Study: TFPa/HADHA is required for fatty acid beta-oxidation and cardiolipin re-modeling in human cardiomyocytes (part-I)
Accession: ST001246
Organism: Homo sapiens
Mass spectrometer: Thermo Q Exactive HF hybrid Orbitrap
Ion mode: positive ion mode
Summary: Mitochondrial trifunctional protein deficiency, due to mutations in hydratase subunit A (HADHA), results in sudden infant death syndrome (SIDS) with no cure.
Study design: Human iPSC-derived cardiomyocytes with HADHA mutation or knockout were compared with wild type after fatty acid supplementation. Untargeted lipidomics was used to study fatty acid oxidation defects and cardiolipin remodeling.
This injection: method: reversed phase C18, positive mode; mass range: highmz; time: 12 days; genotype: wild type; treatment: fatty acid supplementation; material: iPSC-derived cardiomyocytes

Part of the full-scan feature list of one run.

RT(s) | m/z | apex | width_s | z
268 | 1548.128 | 5.3e4 | 2 | 1
268 | 1582.097 | 4.3e4 | 4 | 1
268 | 1254.785 | 5.1e4 | 3 | 1
268 | 1624.078 | 3.9e4 | 5 | -
268 | 1275.759 | 1.9e5 | 3 | 1
268 | 1536.104 | 1.9e5 | 2 | 1
268 | 1711.078 | 8.0e4 | 2 | 1
268 | 1547.124 | 6.4e4 | 2 | -
268 | 1643.059 | 4.4e4 | 3 | 1
268 | 1206.330 | 4.4e4 | 2 | 1
268 | 1514.111 | 3.7e4 | 3 | 1
268 | 1617.087 | 3.7e4 | 3 | -
268 | 1562.122 | 3.7e5 | 2 | 1
268 | 1586.120 | 3.6e5 | 2 | 1
268 | 1612.139 | 3.4e5 | 2 | 1
268 | 1584.105 | 2.4e5 | 2 | 1
268 | 1634.125 | 2.1e5 | 1 | 1
268 | 1608.106 | 1.7e5 | 2 | 1
268 | 1558.087 | 1.3e5 | 2 | 1
268 | 1690.105 | 8.5e4 | 2 | 1
268 | 1685.064 | 7.4e4 | 3 | 1
268 | 1639.080 | 7.0e4 | 3 | 1
268 | 1712.070 | 6.9e4 | 2 | 1
268 | 1664.081 | 6.7e4 | 2 | 1
268 | 1534.085 | 6.6e4 | 4 | 1
268 | 1662.068 | 5.8e4 | 3 | -
268 | 1602.094 | 5.1e4 | 6 | -
268 | 1525.141 | 4.6e4 | 2 | 1
268 | 1391.029 | 4.2e4 | 2 | 2
268 | 1647.070 | 4.2e4 | 2 | -
268 | 1772.003 | 3.9e4 | 1 | -
268 | 1767.969 | 3.7e4 | 1 | -
268 | 1567.062 | 3.6e4 | 3 | -
268 | 1651.082 | 3.5e4 | 2 | 1
269 | 1689.107 | 8.5e4 | 2 | -
269 | 1663.079 | 7.6e4 | 3 | -
269 | 1661.065 | 6.4e4 | 3 | -
269 | 1206.833 | 5.2e4 | 2 | -
269 | 1392.033 | 4.2e4 | 4 | -
269 | 1762.998 | 3.9e4 | 3 | -
